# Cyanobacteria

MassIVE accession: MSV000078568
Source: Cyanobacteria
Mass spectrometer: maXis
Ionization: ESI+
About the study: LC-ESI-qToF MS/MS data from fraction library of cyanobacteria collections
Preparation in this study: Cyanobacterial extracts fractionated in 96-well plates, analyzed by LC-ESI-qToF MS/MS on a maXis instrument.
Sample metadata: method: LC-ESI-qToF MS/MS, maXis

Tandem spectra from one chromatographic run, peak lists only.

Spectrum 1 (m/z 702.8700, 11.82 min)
700.969; 9.9 / 700.439; 10.8 / 686.436; 11.4 / 685.431; 14.9 / 663.451; 33.9 / 619.519; 14.6 /
607.386; 10.8 / 566.887; 23.4 / 551.326; 39.4 / 498.901; 24.3 / 495.263; 100.0 / 439.205; 19.9 /
431.916; 11.9 / 430.912; 66.9 / 401.947; 13.7 / 362.927; 18.8 / 349.104; 9.8 / 294.938; 15.6 /
227.950; 10.1 / 226.951; 59.0 / 158.963; 45.3 / 137.063; 9.4

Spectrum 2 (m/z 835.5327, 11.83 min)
831.530; 3.8 / 808.009; 3.7 / 795.715; 3.8 / 771.478; 3.6 / 767.651; 3.7 / 634.876; 6.5 /
566.891; 13.2 / 507.812; 3.6 / 498.913; 3.5 / 430.910; 18.8 / 362.927; 4.8 / 341.025; 4.1 /
302.215; 3.5 / 240.984; 3.9 / 226.952; 24.5 / 177.135; 3.8 / 176.129; 6.9 / 174.083; 5.4 /
173.078; 100.0 / 158.961; 5.7 / 140.108; 4.3 / 130.990; 3.3

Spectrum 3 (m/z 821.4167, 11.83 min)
819.474; 10.7 / 818.525; 6.6 / 703.461; 6.8 / 687.446; 15.5 / 686.437; 34.5 / 685.432; 100.0 /
654.935; 6.4 / 618.897; 7.2 / 591.509; 10.7 / 581.950; 6.8 / 566.928; 7.2 / 537.920; 6.5 /
488.329; 7.6 / 469.925; 6.4 / 453.291; 6.0 / 287.319; 6.2 / 226.951; 14.2 / 176.995; 6.0 /
164.143; 6.1 / 162.127; 10.2 / 158.155; 7.8 / 157.078; 6.6

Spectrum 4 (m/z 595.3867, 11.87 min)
595.381; 100.0 / 593.803; 15.8 / 593.642; 11.1 / 593.501; 17.4 / 593.260; 9.5 / 593.085; 11.1 /
592.926; 9.7 / 592.628; 9.1 / 578.070; 9.5 / 553.448; 14.3 / 525.286; 44.7 / 496.551; 9.9 /
466.526; 16.2 / 457.045; 9.1 / 388.864; 8.9 / 312.318; 11.5 / 284.294; 9.9 / 256.146; 9.1 /
228.944; 8.9 / 226.957; 12.7 / 189.058; 8.9 / 156.983; 9.1

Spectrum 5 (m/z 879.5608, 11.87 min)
877.670; 2.9 / 876.588; 3.2 / 875.720; 2.3 / 874.772; 2.2 / 815.507; 2.3 / 757.577; 2.4 /
693.643; 2.3 / 605.899; 2.3 / 597.470; 2.3 / 595.283; 2.8 / 547.260; 4.4 / 371.255; 2.2 /
265.960; 3.2 / 226.949; 8.1 / 221.078; 2.4 / 219.110; 4.2 / 218.159; 2.2 / 218.107; 14.3 /
217.105; 100.0 / 215.124; 11.0 / 213.117; 2.2 / 150.128; 2.2

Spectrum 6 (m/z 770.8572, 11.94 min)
767.971; 6.7 / 702.861; 12.2 / 631.787; 7.5 / 566.894; 13.6 / 498.900; 12.3 / 496.258; 6.5 /
469.919; 7.9 / 441.769; 7.5 / 441.264; 7.5 / 430.915; 26.1 / 401.932; 6.6 / 362.924; 20.2 /
325.056; 7.2 / 315.169; 6.5 / 314.858; 9.3 / 271.148; 6.6 / 227.953; 13.9 / 226.951; 100.0 /
158.966; 25.5 / 129.987; 7.2 / 108.081; 37.3 / 83.964; 7.9

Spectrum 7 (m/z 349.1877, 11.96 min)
349.186; 100.0 / 347.297; 4.6 / 347.169; 11.2 / 346.304; 5.3 / 339.391; 7.8 / 333.932; 5.2 /
319.028; 6.0 / 311.154; 4.4 / 282.813; 6.1 / 281.252; 4.4 / 218.170; 5.2 / 197.995; 5.3 /
178.952; 7.5

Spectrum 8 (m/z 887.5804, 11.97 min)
885.582; 62.4 / 884.705; 20.8 / 615.254; 17.0 / 611.274; 20.2 / 610.276; 53.1 / 609.270; 89.7 /
608.291; 48.2 / 607.287; 100.0 / 606.345; 19.3 / 606.285; 55.4 / 591.259; 39.5 / 549.244; 28.2 /
548.274; 15.0 / 539.239; 45.8 / 531.238; 16.6 / 494.560; 24.4 / 430.926; 17.3 / 359.142; 12.8 /
256.970; 13.0 / 243.937; 13.9 / 226.950; 49.1 / 158.968; 24.4

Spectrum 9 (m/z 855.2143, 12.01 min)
855.206; 100.0 / 853.597; 3.1 / 851.628; 2.7 / 817.230; 3.8 / 578.917; 2.8 / 447.115; 5.7 /
446.113; 2.7 / 445.116; 3.5 / 441.297; 5.6 / 430.917; 3.1 / 429.078; 3.0 / 373.098; 7.7 /
362.927; 6.1 / 357.071; 3.0 / 356.072; 5.6 / 355.067; 6.9 / 350.330; 2.4 / 333.285; 2.5 /
257.077; 3.8 / 227.952; 2.3 / 226.948; 10.5 / 167.054; 2.4

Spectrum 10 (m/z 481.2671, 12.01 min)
481.262; 100.0 / 479.414; 6.9 / 479.358; 6.2 / 479.250; 9.2 / 475.032; 6.0 / 463.432; 5.3 /
442.296; 16.2 / 441.299; 17.1 / 440.277; 5.0 / 416.191; 6.7 / 412.169; 6.1 / 395.129; 7.1 /
371.194; 5.3 / 371.159; 5.7 / 365.971; 6.0 / 352.348; 6.4 / 352.251; 8.2 / 314.089; 5.1 /
303.212; 5.7 / 253.126; 6.1 / 235.040; 5.1 / 201.076; 5.0

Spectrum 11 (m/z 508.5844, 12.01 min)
508.580; 100.0 / 506.563; 10.6 / 506.391; 12.2 / 505.782; 11.7 / 505.330; 9.5 / 505.281; 9.5 /
475.275; 9.5 / 471.119; 13.5 / 464.529; 9.2 / 442.296; 8.8 / 440.423; 9.9 / 438.234; 17.1 /
421.221; 12.2 / 391.179; 10.8 / 381.191; 9.9 / 377.095; 9.0 / 333.122; 11.5 / 265.956; 8.8 /
243.136; 11.3 / 242.894; 10.1 / 229.167; 9.5 / 107.967; 8.6

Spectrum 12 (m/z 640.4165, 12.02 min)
640.407; 100.0 / 638.445; 17.8 / 638.389; 15.9 / 606.876; 12.2 / 600.456; 14.6 / 569.318; 21.5 /
553.291; 20.7 / 540.897; 12.0 / 540.281; 12.2 / 437.179; 16.8 / 371.163; 12.8 / 364.928; 11.7 /
311.283; 11.7 / 284.271; 22.9 / 283.259; 23.1 / 273.052; 13.3 / 271.106; 16.5 / 231.105; 12.2 /
217.102; 13.0 / 171.070; 13.3 / 165.925; 11.4 / 158.965; 12.0

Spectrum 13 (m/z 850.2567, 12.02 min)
850.249; 20.3 / 503.104; 19.5 / 447.117; 33.3 / 445.121; 43.9 / 430.085; 26.3 / 429.088; 16.8 /
373.096; 29.2 / 372.102; 43.2 / 371.101; 100.0 / 359.028; 22.9 / 358.063; 17.0 / 357.065; 19.2 /
356.074; 21.5 / 355.069; 97.9 / 341.021; 22.6 / 299.061; 53.0 / 297.083; 33.5 / 285.012; 19.5 /
281.053; 24.5 / 226.954; 19.9 / 225.040; 21.7 / 223.064; 23.3

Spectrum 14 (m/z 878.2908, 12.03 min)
878.278; 100.0 / 875.169; 19.5 / 874.578; 27.7 / 873.558; 13.7 / 617.157; 20.1 / 615.131; 18.0 /
605.905; 19.7 / 595.278; 19.9 / 544.116; 31.2 / 543.119; 43.8 / 542.122; 43.4 / 541.122; 94.7 /
467.099; 50.2 / 435.077; 21.5 / 434.079; 25.8 / 433.071; 62.3 / 360.057; 14.3 / 359.057; 37.7 /
285.037; 13.9 / 265.965; 15.4 / 226.952; 22.9 / 217.103; 16.4

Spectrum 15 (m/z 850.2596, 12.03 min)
850.252; 22.3 / 807.997; 15.2 / 519.136; 16.4 / 503.109; 19.2 / 446.124; 36.8 / 445.118; 37.5 /
429.091; 34.3 / 373.099; 24.0 / 372.103; 20.3 / 371.101; 91.7 / 359.025; 22.3 / 357.070; 22.0 /
356.070; 38.3 / 355.071; 100.0 / 341.017; 23.5 / 299.061; 38.8 / 297.081; 53.5 / 285.012; 22.6 /
283.050; 25.5 / 281.050; 32.6 / 267.001; 38.1 / 223.065; 35.1

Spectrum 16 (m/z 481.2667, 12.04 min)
479.496; 36.9 / 479.296; 34.4 / 479.245; 29.5 / 442.302; 100.0 / 441.293; 70.5 / 380.430; 30.3 /
371.884; 32.8 / 357.090; 45.9 / 325.056; 32.8 / 318.261; 29.5 / 283.034; 35.2 / 268.295; 32.0 /
241.107; 32.0 / 226.962; 36.1 / 211.048; 41.8 / 185.892; 32.0 / 151.147; 28.7 / 141.170; 36.1 /
135.002; 32.8 / 120.984; 28.7

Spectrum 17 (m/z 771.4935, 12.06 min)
768.859; 10.9 / 767.700; 15.4 / 702.859; 18.0 / 687.559; 11.1 / 601.763; 10.9 / 567.901; 10.3 /
567.487; 10.7 / 566.888; 15.0 / 498.898; 46.0 / 465.237; 10.7 / 441.264; 9.9 / 430.914; 42.3 /
413.261; 10.3 / 362.927; 20.0 / 345.246; 10.1 / 329.207; 11.3 / 239.984; 12.4 / 230.936; 12.1 /
226.953; 100.0 / 216.920; 9.7 / 185.889; 9.7 / 123.115; 10.3

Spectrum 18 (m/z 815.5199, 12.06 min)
815.510; 100.0 / 813.645; 14.5 / 812.779; 14.3 / 812.644; 14.5 / 739.603; 19.2 / 727.266; 13.8 /
726.574; 16.8 / 725.569; 17.3 / 579.144; 16.0 / 540.268; 24.4 / 539.258; 19.7 / 538.252; 21.8 /
536.263; 14.7 / 535.271; 32.0 / 503.104; 20.7 / 356.069; 15.8 / 355.066; 24.4 / 239.091; 18.4 /
226.948; 32.2 / 158.962; 13.6 / 150.125; 22.0 / 135.004; 14.3

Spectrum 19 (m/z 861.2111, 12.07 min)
861.200; 25.5 / 859.705; 9.0 / 859.539; 62.4 / 859.206; 41.1 / 858.205; 100.0 / 857.201; 69.0 /
856.707; 9.1 / 836.890; 8.3 / 830.643; 9.3 / 743.098; 8.6 / 727.830; 9.8 / 441.290; 10.3 /
438.808; 11.1 / 430.917; 14.4 / 362.919; 11.3 / 300.991; 8.0 / 265.961; 8.3 / 227.956; 8.6 /
226.953; 23.9 / 216.193; 10.4 / 184.971; 8.1 / 135.006; 10.4

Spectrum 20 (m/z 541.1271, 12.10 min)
541.121; 100.0 / 539.273; 0.6 / 539.161; 0.9 / 538.591; 0.8 / 538.164; 1.0 / 522.136; 1.1 /
521.133; 1.3 / 506.104; 1.7 / 505.103; 1.2 / 301.061; 1.3 / 300.062; 1.4 / 299.061; 0.9 /
283.050; 1.3 / 282.053; 0.8 / 281.050; 1.8 / 149.044; 0.9 / 147.067; 0.7

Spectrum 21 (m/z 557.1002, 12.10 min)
557.094; 100.0 / 555.377; 4.3 / 555.313; 5.2 / 555.273; 3.4 / 554.515; 3.1 / 554.377; 3.9 /
554.306; 3.9 / 553.610; 8.8 / 553.311; 3.1 / 519.348; 3.7 / 490.939; 3.3 / 354.028; 3.5 /
283.318; 3.5 / 265.963; 3.8 / 226.959; 3.5 / 216.923; 3.5 / 215.083; 3.7 / 191.006; 4.3 /
177.109; 3.7 / 173.083; 3.6 / 133.098; 3.3 / 90.061; 3.1

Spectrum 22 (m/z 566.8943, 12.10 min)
565.367; 16.9 / 565.211; 15.2 / 564.612; 14.2 / 564.196; 25.2 / 563.377; 14.2 / 534.335; 9.1 /
533.484; 8.7 / 522.557; 13.6 / 520.576; 13.2 / 430.912; 42.1 / 429.066; 9.8 / 366.980; 12.6 /
362.925; 62.0 / 339.230; 10.0 / 294.939; 29.3 / 282.316; 16.5 / 268.305; 9.6 / 265.968; 16.5 /
228.962; 9.3 / 226.951; 100.0 / 184.884; 9.8 / 158.964; 63.2

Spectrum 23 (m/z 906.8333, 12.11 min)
904.570; 33.8 / 903.634; 13.1 / 903.563; 14.8 / 772.500; 11.1 / 770.844; 15.5 / 702.860; 15.5 /
636.282; 10.0 / 634.871; 17.2 / 632.257; 22.5 / 631.251; 51.8 / 613.244; 13.1 / 581.212; 24.2 /
555.237; 17.6 / 537.228; 11.1 / 498.892; 13.1 / 498.827; 9.6 / 430.921; 17.9 / 362.923; 22.7 /
294.936; 17.7 / 283.264; 14.1 / 226.950; 100.0 / 129.985; 10.7

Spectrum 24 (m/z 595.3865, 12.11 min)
595.379; 100.0 / 593.434; 8.4 / 593.363; 15.4 / 552.305; 7.9 / 538.580; 10.1 / 525.284; 25.2 /
509.267; 11.2 / 494.562; 8.7 / 493.557; 8.4 / 477.425; 8.4 / 461.891; 8.9 / 451.213; 7.0 /
362.924; 14.2 / 324.838; 8.4 / 301.055; 10.6 / 294.938; 7.0 / 255.281; 9.3 / 243.294; 7.7 /
240.268; 8.6 / 217.046; 8.2 / 173.085; 8.4 / 129.992; 7.7

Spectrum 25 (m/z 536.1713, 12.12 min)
536.164; 35.5 / 521.139; 16.4 / 520.139; 33.4 / 519.138; 45.6 / 505.102; 24.2 / 504.109; 41.6 /
503.107; 70.5 / 416.039; 12.1 / 415.036; 25.6 / 344.974; 18.1 / 326.965; 17.8 / 301.060; 14.4 /
300.062; 23.0 / 299.062; 100.0 / 283.047; 11.5 / 282.050; 36.3 / 281.052; 94.2 / 239.094; 13.5 /
223.063; 15.8 / 221.085; 14.8 / 149.045; 26.4 / 147.066; 24.9

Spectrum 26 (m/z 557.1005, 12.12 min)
557.092; 100.0 / 555.476; 2.4 / 555.442; 3.1 / 555.295; 5.0 / 554.871; 2.3 / 554.374; 6.1 /
550.441; 3.7 / 541.096; 2.5 / 520.332; 3.2 / 371.159; 2.6 / 361.148; 2.3 / 360.826; 2.8 /
349.184; 2.3 / 315.130; 2.7 / 281.299; 3.0 / 265.955; 4.1 / 227.249; 2.6 / 226.943; 2.5 /
200.949; 2.7 / 193.028; 2.6 / 158.992; 2.3 / 116.049; 2.3

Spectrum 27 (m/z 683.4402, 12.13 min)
683.434; 100.0 / 681.490; 7.8 / 681.434; 12.0 / 666.460; 5.5 / 663.449; 12.5 / 613.409; 6.1 /
613.339; 9.4 / 597.328; 6.7 / 562.260; 5.4 / 545.349; 6.0 / 479.162; 6.2 / 447.349; 6.1 /
437.271; 6.1 / 430.921; 6.5 / 428.324; 5.5 / 379.913; 7.4 / 317.196; 6.4 / 311.299; 6.0 /
304.975; 5.5 / 280.988; 6.0 / 236.154; 5.6 / 199.094; 6.5

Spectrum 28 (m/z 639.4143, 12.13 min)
637.510; 30.9 / 637.363; 32.7 / 602.330; 34.0 / 601.788; 27.1 / 593.599; 29.0 / 569.305; 48.7 /
551.305; 27.1 / 520.584; 28.4 / 503.113; 30.2 / 447.901; 27.1 / 437.288; 29.6 / 430.927; 27.1 /
399.254; 34.6 / 296.944; 28.4 / 283.259; 50.0 / 274.096; 26.5 / 251.126; 32.1 / 232.129; 41.3 /
226.953; 100.0 / 162.061; 38.9 / 158.962; 27.8 / 122.090; 29.0

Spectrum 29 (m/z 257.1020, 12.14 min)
257.099; 100.0 / 255.169; 6.2 / 255.112; 6.0 / 254.979; 4.7 / 240.277; 6.1 / 239.149; 5.4 /
202.093; 5.7 / 185.036; 6.0 / 133.084; 5.0

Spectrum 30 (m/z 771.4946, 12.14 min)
771.485; 81.8 / 769.593; 8.5 / 769.478; 14.2 / 768.533; 12.3 / 702.798; 8.2 / 634.864; 14.4 /
566.975; 13.5 / 566.886; 28.3 / 546.465; 12.2 / 514.254; 21.7 / 498.898; 27.8 / 430.913; 25.9 /
425.314; 8.2 / 362.926; 25.3 / 333.954; 8.7 / 300.967; 8.2 / 269.228; 8.7 / 244.133; 8.5 /
228.953; 12.2 / 226.951; 100.0 / 158.963; 34.0 / 129.992; 9.4
